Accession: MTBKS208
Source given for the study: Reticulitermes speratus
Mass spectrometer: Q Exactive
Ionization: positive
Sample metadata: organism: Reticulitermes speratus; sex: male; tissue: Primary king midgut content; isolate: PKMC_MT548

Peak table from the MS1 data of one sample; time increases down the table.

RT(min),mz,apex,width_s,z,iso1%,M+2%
2.58,334.9595,4.8e4,28,-,-,-
2.58,373.9630,4.6e4,55,-,-,-
2.58,243.0552,3.9e4,5,-,-,-
2.58,232.1908,3.6e4,12,-,-,-
2.58,247.0865,2.7e4,47,-,-,-
2.58,394.8374,2.3e4,18,-,-,-
2.58,236.1726,2.2e4,34,-,-,-
2.61,239.1431,4.6e4,24,-,-,-
2.61,334.2220,4.4e4,13,-,-,-
2.61,277.9099,4.2e4,32,-,-,-
2.61,331.9155,4.2e4,47,-,-,-
2.61,303.8850,4.1e4,10,-,-,-
2.61,817.3999,4.0e4,19,-,-,-
2.61,255.1954,3.9e4,10,-,-,-
2.61,401.7635,3.2e4,47,-,-,-
2.61,320.9442,3.1e4,138,-,-,-
2.61,476.3069,2.7e4,57,-,-,-
2.61,322.9509,2.7e4,16,-,-,-
2.61,225.0321,2.7e4,10,-,-,-
2.61,407.2795,2.6e4,7,-,-,-
2.61,676.2979,2.3e4,41,-,-,-
2.61,341.9045,2.1e4,16,-,-,-
2.64,318.9434,4.4e4,14,-,-,-
2.64,388.8439,3.6e4,10,-,-,-
2.64,255.1590,3.2e4,10,-,-,-
2.64,236.1129,2.5e4,39,-,-,-
2.64,273.1849,2.5e4,131,-,-,-
2.64,251.1642,2.2e4,71,-,-,-
2.68,500.3794,6.5e4,14,-,-,-
2.68,272.1966,4.8e4,12,-,-,-
2.68,287.2049,4.4e4,10,-,-,-
2.68,331.9738,4.1e4,17,-,-,-
2.68,276.2168,3.9e4,67,-,-,-
2.68,310.2070,3.8e4,41,-,-,-
2.68,272.1858,3.3e4,11,-,-,-
2.68,414.2697,2.7e4,81,-,-,-
2.68,439.8917,2.7e4,21,-,-,-
2.68,336.9552,2.7e4,17,-,-,-
2.68,235.1903,2.6e4,23,-,-,-
2.68,449.8146,2.3e4,17,-,-,-
2.73,254.2115,8.2e4,14,-,-,-
2.73,293.1515,8.2e4,15,-,-,-
2.73,404.8165,4.9e4,9,-,-,-
2.73,433.8781,4.0e4,49,-,-,-
2.73,368.8848,3.7e4,13,-,-,-
2.73,366.8648,3.0e4,12,-,-,-
2.73,303.2174,2.9e4,18,-,-,-
2.73,404.8882,2.8e4,13,-,-,-
2.73,304.2816,2.4e4,33,-,-,-
2.73,349.8921,2.1e4,19,-,-,-
2.77,490.3177,7.5e4,26,-,-,-
2.77,304.3017,6.9e4,28,-,-,-
2.77,244.2270,5.6e4,11,-,-,-
2.77,613.1831,5.2e4,47,-,-,-
2.77,287.8884,5.0e4,9,-,-,-
2.77,304.2766,3.2e4,12,-,-,-
2.77,304.2035,3.1e4,31,-,-,-
2.77,341.9237,2.7e4,11,-,-,-
2.77,289.2363,2.2e4,16,-,-,-
2.80,533.3410,6.8e4,88,-,-,-
2.80,222.1700,5.0e4,66,-,-,-
2.80,504.8340,3.8e4,42,-,-,-
2.80,873.5441,3.7e4,17,-,-,-
2.80,304.1854,3.5e4,22,-,-,-
2.80,251.2005,3.5e4,92,-,-,-
2.80,467.3478,2.9e4,29,-,-,-
2.80,341.8836,2.5e4,95,-,-,-
2.80,233.1536,2.4e4,21,-,-,-
2.80,301.2012,2.3e4,40,-,-,-
2.83,686.2019,4.7e4,57,-,-,-
2.83,316.9411,3.9e4,49,-,-,-
2.83,232.1543,3.1e4,19,-,-,-
2.83,252.1956,2.9e4,16,-,-,-
2.83,227.2006,2.7e4,21,-,-,-
2.83,379.7503,2.5e4,19,-,-,-
2.83,239.1641,2.4e4,46,-,-,-
2.83,227.1641,2.4e4,14,-,-,-
2.87,411.3218,6.2e4,23,-,-,-
2.87,267.1955,6.2e4,10,-,-,-
2.87,270.2063,6.1e4,11,-,-,-
2.87,354.9320,5.2e4,59,-,-,-
2.87,304.3121,3.6e4,9,-,-,-
2.87,335.9721,3.3e4,47,-,-,-
2.87,303.2366,2.7e4,23,-,-,-
2.87,257.1900,2.3e4,45,-,-,-
2.89,285.2062,7.3e4,47,-,-,-
2.89,340.2481,5.6e4,16,-,-,-
2.89,267.9254,2.9e4,55,-,-,-
2.89,322.0289,2.7e4,39,-,-,-
2.89,660.2741,2.7e4,14,-,-,-
2.92,318.2275,6.7e4,48,-,-,-
2.92,362.8783,4.4e4,16,-,-,-
2.92,302.1962,2.2e4,42,-,-,-
2.96,355.8763,7.5e4,9,-,-,-
2.96,287.8885,6.2e4,9,-,-,-
2.96,366.8649,3.5e4,42,-,-,-
2.96,325.9202,3.0e4,26,-,-,-
2.96,298.8777,3.0e4,26,-,-,-
2.96,279.0237,2.9e4,38,-,-,-
2.96,282.2042,2.8e4,10,-,-,-
2.96,395.2782,2.3e4,18,-,-,-
2.99,354.2638,7.8e4,15,1,23,-
2.99,288.9217,4.4e4,58,-,-,-
2.99,330.0085,2.7e4,32,-,-,-
2.99,357.3000,2.7e4,157,-,-,-
2.99,240.9302,2.3e4,140,-,-,-
3.03,331.0020,5.9e4,39,-,-,-
3.03,403.2931,5.0e4,11,-,-,-
3.03,471.3793,3.0e4,9,-,-,-
3.03,228.0556,2.4e4,28,-,-,-
3.03,313.0371,2.2e4,16,-,-,-
3.07,527.8229,8.5e4,11,-,-,-
3.07,224.9562,7.8e4,208,-,-,-
3.07,406.2951,5.2e4,8,-,-,-
3.07,315.9424,2.5e4,36,-,-,-
3.07,433.8417,2.5e4,39,-,-,-
3.07,345.9314,2.5e4,92,-,-,-
3.07,372.8817,2.2e4,49,-,-,-
3.07,384.2742,2.1e4,16,-,-,-
3.10,287.1858,3.4e4,39,-,-,-
3.10,341.9046,2.6e4,27,-,-,-
3.13,323.2217,7.5e4,16,-,-,-
3.13,306.8938,2.2e4,38,-,-,-
3.13,355.2845,2.2e4,61,-,-,-
3.16,344.2433,3.1e4,22,-,-,-
3.16,316.9864,2.4e4,53,-,-,-
3.16,312.9298,2.2e4,37,-,-,-
3.20,319.1902,6.1e4,10,-,-,-
3.20,441.3689,2.2e4,8,-,-,-
3.24,294.2040,6.7e4,11,-,-,-
3.24,513.4016,3.3e4,9,-,-,-
3.24,226.2165,2.2e4,9,-,-,-
3.27,407.2791,6.6e4,10,-,-,-
3.27,558.4214,4.1e4,16,-,-,-
3.27,320.2066,3.1e4,58,-,-,-
3.27,329.1572,2.4e4,32,-,-,-
3.31,419.3156,6.9e4,25,-,-,-
3.31,402.3139,4.0e4,8,-,-,-
3.31,249.2062,2.6e4,13,-,-,-
3.31,784.4905,2.5e4,58,-,-,-
3.34,380.3007,4.1e4,11,-,-,-
3.34,325.9205,2.3e4,29,-,-,-
3.34,370.7355,2.3e4,19,-,-,-
3.34,697.4408,2.1e4,16,-,-,-
3.37,610.4892,3.8e4,11,-,-,-
3.37,437.3377,3.6e4,17,-,-,-
3.37,336.2747,2.5e4,13,-,-,-
3.40,566.4629,5.6e4,11,-,-,-
3.40,403.2933,4.7e4,9,-,-,-
3.40,302.3054,4.4e4,9,-,-,-
3.40,522.4368,3.5e4,11,-,-,-
3.40,304.1954,2.5e4,29,-,-,-
3.40,346.3316,2.4e4,9,-,-,-
3.40,832.2410,2.2e4,38,-,-,-
3.40,873.5466,2.2e4,25,-,-,-
3.43,478.4104,4.6e4,9,-,-,-
3.43,269.2111,4.4e4,75,1,27,-
3.43,451.3534,4.1e4,7,-,-,-
3.43,390.3579,2.7e4,7,-,-,-
3.46,356.2794,3.2e4,15,-,-,-
3.46,227.1642,2.2e4,9,-,-,-
3.49,268.2270,7.7e4,10,-,-,-
3.49,304.1768,3.5e4,13,-,-,-
3.49,304.2818,3.1e4,19,-,-,-
3.49,348.0703,2.5e4,46,-,-,-
3.49,681.2535,2.2e4,17,-,-,-
3.52,362.3266,8.9e4,10,-,-,-
3.52,469.3639,2.8e4,21,-,-,-
3.52,346.9386,2.5e4,13,-,-,-
3.52,323.9316,2.2e4,35,-,-,-
3.55,404.8167,5.2e4,10,-,-,-
3.55,258.2791,4.0e4,11,-,-,-
3.55,452.3845,3.5e4,10,-,-,-
3.59,263.9592,2.4e4,136,-,-,-
3.62,512.3311,4.0e4,13,-,-,-
3.62,284.9357,3.1e4,64,-,-,-
3.62,284.2220,2.1e4,23,-,-,-
3.65,916.5691,4.5e4,26,-,-,-
3.65,335.2217,4.4e4,11,-,-,-
3.65,332.1492,3.2e4,7,-,-,-
3.65,279.9819,2.8e4,118,-,-,-
3.69,228.2686,7.8e4,11,-,-,-
3.69,512.4061,7.6e4,11,-,-,-
3.69,278.2112,3.3e4,9,-,-,-
3.71,432.2804,2.6e4,101,-,-,-
3.75,432.2380,4.4e4,9,-,-,-
3.75,471.3792,2.5e4,7,-,-,-
3.75,389.2691,2.3e4,15,-,-,-
3.75,415.2119,2.1e4,9,-,-,-
3.77,368.2797,7.2e4,15,-,-,-
3.81,304.1892,3.5e4,43,-,-,-
3.81,411.3582,3.5e4,8,-,-,-
3.81,388.8439,2.7e4,109,-,-,-
3.81,311.9456,2.5e4,41,-,-,-
3.81,313.0370,2.2e4,31,-,-,-
3.84,355.8763,7.4e4,8,-,-,-
3.84,275.9381,6.6e4,66,-,-,-
3.84,327.9192,4.5e4,32,-,-,-
3.84,287.8886,4.4e4,10,-,-,-
3.84,242.2114,4.0e4,8,-,-,-
3.84,329.9181,3.6e4,88,-,-,-
3.84,359.8904,3.1e4,42,-,-,-
3.84,246.2427,3.0e4,8,-,-,-
3.84,608.0891,2.5e4,109,-,-,-
3.84,354.8795,2.3e4,63,-,-,-
3.88,304.3021,2.6e4,10,-,-,-
3.88,433.8782,2.5e4,50,-,-,-
3.88,343.2842,2.2e4,74,-,-,-
3.91,256.2271,5.7e4,32,-,-,-
3.91,293.9613,5.5e4,210,-,-,-
3.91,406.2951,4.4e4,9,-,-,-
3.91,334.2952,3.5e4,9,-,-,-
3.91,341.9044,2.6e4,50,-,-,-
3.91,242.2842,2.3e4,13,-,-,-
3.91,336.9554,2.1e4,78,-,-,-
3.94,304.1939,2.5e4,40,-,-,-
3.97,401.7638,2.2e4,11,-,-,-
3.97,433.8415,2.1e4,13,-,-,-
3.99,241.2037,2.9e4,21,-,-,-
3.99,304.3111,2.6e4,15,-,-,-
3.99,334.9119,2.4e4,26,-,-,-
3.99,409.3425,2.3e4,27,-,-,-
4.03,350.9466,2.5e4,98,-,-,-
4.03,290.9701,2.4e4,56,-,-,-
4.03,515.8088,2.3e4,20,-,-,-
4.03,379.7504,2.3e4,44,-,-,-
4.06,453.3688,5.9e4,12,-,-,-
4.06,246.9463,2.5e4,19,-,-,-
4.06,316.0017,2.4e4,60,-,-,-
4.06,243.0429,2.2e4,29,-,-,-
4.09,352.2514,5.5e4,10,-,-,-
4.12,382.8379,3.0e4,57,-,-,-
4.12,338.9071,2.5e4,66,-,-,-
4.12,377.8633,2.3e4,29,-,-,-
4.12,439.8916,2.3e4,112,-,-,-
4.12,304.9275,2.2e4,163,-,-,-
4.12,407.8913,2.1e4,56,-,-,-
4.16,616.4638,3.2e4,16,-,-,-
4.16,331.9622,2.3e4,20,-,-,-
4.16,292.2269,2.1e4,9,-,-,-
4.19,408.3110,3.0e4,11,-,-,-
4.19,336.2015,2.2e4,98,-,-,-
4.22,404.8881,2.6e4,52,-,-,-
4.25,451.3533,7.2e4,11,1,39,-
4.25,412.2694,2.7e4,23,-,-,-
4.25,436.3420,2.3e4,13,-,-,-
4.25,287.2005,2.3e4,33,-,-,-
4.25,305.2422,2.2e4,20,-,-,-
4.27,272.2219,3.5e4,9,-,-,-
4.27,518.8500,2.3e4,20,-,-,-
4.30,426.3214,8.8e4,9,-,-,-
4.30,286.2376,2.3e4,9,-,-,-
4.30,660.2746,2.2e4,31,-,-,-
4.33,332.2795,5.9e4,20,-,-,-
4.33,308.0129,4.5e4,202,-,-,-
4.33,236.9766,2.9e4,131,-,-,-
4.33,267.9255,2.4e4,21,-,-,-
4.40,425.3373,3.9e4,11,-,-,-
4.40,327.9534,2.6e4,110,-,-,-
4.40,555.3537,2.5e4,25,-,-,-
4.43,513.8432,2.9e4,80,-,-,-
4.43,238.9073,2.2e4,87,-,-,-
4.46,359.8904,3.0e4,55,-,-,-
4.48,409.1750,2.3e4,9,-,-,-
4.52,404.2197,7.3e4,9,-,-,-
4.52,272.2584,6.4e4,10,-,-,-
4.52,555.8549,2.4e4,52,-,-,-
4.55,230.2479,6.2e4,13,-,-,-
4.58,320.8683,2.3e4,92,-,-,-
4.58,382.8379,2.3e4,17,-,-,-
4.61,404.8165,5.1e4,20,-,-,-
4.61,357.8769,4.6e4,38,-,-,-
4.61,326.9198,4.4e4,34,-,-,-
4.61,240.2321,2.9e4,11,-,-,-
4.61,347.9462,2.4e4,17,-,-,-
4.61,397.3423,2.2e4,9,-,-,-
4.61,349.8920,2.1e4,61,-,-,-
4.64,496.3634,6.2e4,9,-,-,-
4.64,304.2336,4.3e4,93,-,-,-
4.64,304.3043,2.4e4,70,-,-,-
4.68,408.3109,7.4e4,9,-,-,-
4.68,761.2211,2.2e4,13,-,-,-
4.70,362.1597,5.7e4,9,-,-,-
4.70,253.1621,2.9e4,9,-,-,-
4.70,341.9045,2.4e4,46,-,-,-
4.74,316.2845,4.9e4,11,-,-,-
4.76,266.9380,3.8e4,22,-,-,-
4.76,283.2254,2.4e4,68,-,-,-
4.76,554.8698,2.4e4,14,-,-,-
4.79,324.2533,3.1e4,17,-,-,-
4.79,480.2342,2.8e4,25,-,-,-
4.79,784.4906,2.7e4,49,-,-,-
4.79,545.8691,2.6e4,42,-,-,-
4.82,295.2268,4.4e4,19,-,-,-
4.82,330.2639,3.7e4,12,-,-,-
4.82,316.0019,2.7e4,62,-,-,-
4.86,436.3421,4.4e4,20,-,-,-
4.86,386.2536,4.1e4,13,-,-,-
4.88,594.1610,2.8e4,9,-,-,-
4.88,828.5165,2.4e4,89,-,-,-
4.91,832.2409,2.7e4,149,-,-,-
4.94,355.8763,7.2e4,11,-,-,-
4.94,325.9205,4.7e4,8,-,-,-
4.94,304.2628,3.9e4,51,-,-,-
4.94,358.9954,2.4e4,25,-,-,-
4.94,304.1763,2.4e4,55,-,-,-
4.98,249.9436,3.5e4,87,-,-,-
4.98,401.7637,3.2e4,60,-,-,-
4.98,289.8892,2.5e4,67,-,-,-
4.98,307.2265,2.2e4,32,-,-,-
5.01,299.2007,5.1e4,8,-,-,-
5.01,431.3244,2.8e4,10,-,-,-
5.08,480.2343,3.0e4,9,-,-,-
5.08,412.3268,3.0e4,7,-,-,-
5.08,681.2532,2.3e4,34,-,-,-
5.08,289.2164,2.1e4,42,-,-,-
5.10,382.2952,8.8e4,10,-,-,-
5.10,456.3531,3.6e4,8,-,-,-
5.10,263.2216,2.7e4,9,-,-,-
5.10,343.2843,2.2e4,24,-,-,-
5.14,267.1954,2.7e4,10,-,-,-
5.16,423.3581,3.4e4,32,-,-,-
5.19,344.1046,2.8e4,16,-,-,-
5.19,370.2951,2.7e4,9,-,-,-
5.22,304.2715,2.4e4,51,-,-,-
5.25,234.1619,6.5e4,9,-,-,-
5.25,316.2846,4.6e4,13,-,-,-
5.25,298.2740,3.0e4,9,-,-,-
5.25,244.1907,2.1e4,68,-,-,-
5.28,410.3460,6.3e4,11,-,-,-
5.28,253.1621,3.1e4,8,-,-,-
5.28,277.9387,2.2e4,64,-,-,-
5.31,311.9299,2.2e4,60,-,-,-
5.34,323.9570,2.2e4,13,-,-,-
5.37,408.3108,2.9e4,16,-,-,-
5.41,507.3772,6.2e4,8,-,-,-
5.45,271.2056,7.8e4,8,-,-,-
5.45,299.2005,6.8e4,8,1,25,-
5.45,285.2212,5.0e4,12,-,-,-
5.45,828.5167,2.9e4,79,-,-,-
5.45,293.2109,2.6e4,28,-,-,-
5.45,687.2019,2.1e4,116,-,-,-
5.48,287.2005,3.3e4,18,-,-,-
5.48,358.9955,3.3e4,9,-,-,-
5.48,388.3419,2.3e4,29,-,-,-
5.48,336.9553,2.3e4,34,-,-,-
5.48,382.8377,2.3e4,21,-,-,-
5.51,330.9157,9.0e4,14,-,-,-
5.51,271.9164,8.6e4,14,-,-,-
5.51,287.8886,6.6e4,8,-,-,-
5.51,261.9589,6.3e4,14,-,-,-
5.51,404.8163,6.1e4,12,-,-,-
5.51,294.2065,3.9e4,8,-,-,-
5.51,359.8907,3.2e4,23,-,-,-
5.51,367.9675,3.1e4,27,-,-,-
5.51,298.8773,2.8e4,29,-,-,-
5.51,335.2218,2.8e4,37,-,-,-
5.51,332.9109,2.7e4,18,-,-,-
5.55,339.9038,6.7e4,219,1,28,-
5.55,375.8624,5.9e4,12,-,-,-
5.55,388.8440,3.9e4,19,-,-,-
5.55,347.9461,3.8e4,17,-,-,-
5.55,318.9435,3.7e4,16,-,-,-
5.55,224.0117,2.9e4,33,-,-,-
5.55,794.3250,2.7e4,191,-,-,-
5.55,318.8870,2.6e4,20,-,-,-
5.58,272.2584,3.0e4,11,-,-,-
5.58,425.9144,2.4e4,96,-,-,-
5.58,323.9319,2.3e4,125,-,-,-
5.61,294.2428,3.8e4,14,-,-,-
5.61,382.2951,3.1e4,11,-,-,-
5.61,254.2115,2.5e4,25,-,-,-
5.67,278.2477,4.5e4,12,-,-,-
5.67,286.2375,3.9e4,16,-,-,-
5.67,348.0703,3.6e4,25,-,-,-
5.67,433.8419,2.5e4,32,-,-,-
5.67,527.8591,2.5e4,29,-,-,-
5.70,681.2534,2.8e4,29,-,-,-
5.70,311.2211,2.5e4,9,-,-,-
5.70,251.0467,2.1e4,85,-,-,-
5.73,513.8432,2.4e4,23,-,-,-
5.76,538.3507,4.8e4,14,-,-,-
5.76,545.8692,2.8e4,15,-,-,-
5.76,341.8835,2.3e4,99,-,-,-
5.76,873.5462,2.1e4,14,-,-,-
5.79,309.1642,2.2e4,65,-,-,-
5.84,411.3579,4.6e4,11,-,-,-
5.84,304.2627,3.2e4,31,-,-,-
5.84,333.9742,2.3e4,61,-,-,-
5.87,568.3152,5.7e4,9,-,-,-
5.87,304.2664,5.5e4,41,-,-,-
5.87,316.0019,2.4e4,14,-,-,-
5.90,452.3222,6.2e4,9,-,-,-
5.90,480.2342,2.9e4,27,-,-,-
5.92,265.2161,7.8e4,9,-,-,-
5.92,272.2583,3.2e4,11,-,-,-
5.92,254.2478,2.5e4,9,-,-,-
5.96,612.3417,7.7e4,11,-,-,-
5.96,555.3535,3.1e4,28,-,-,-
5.99,656.3679,6.6e4,12,-,-,-
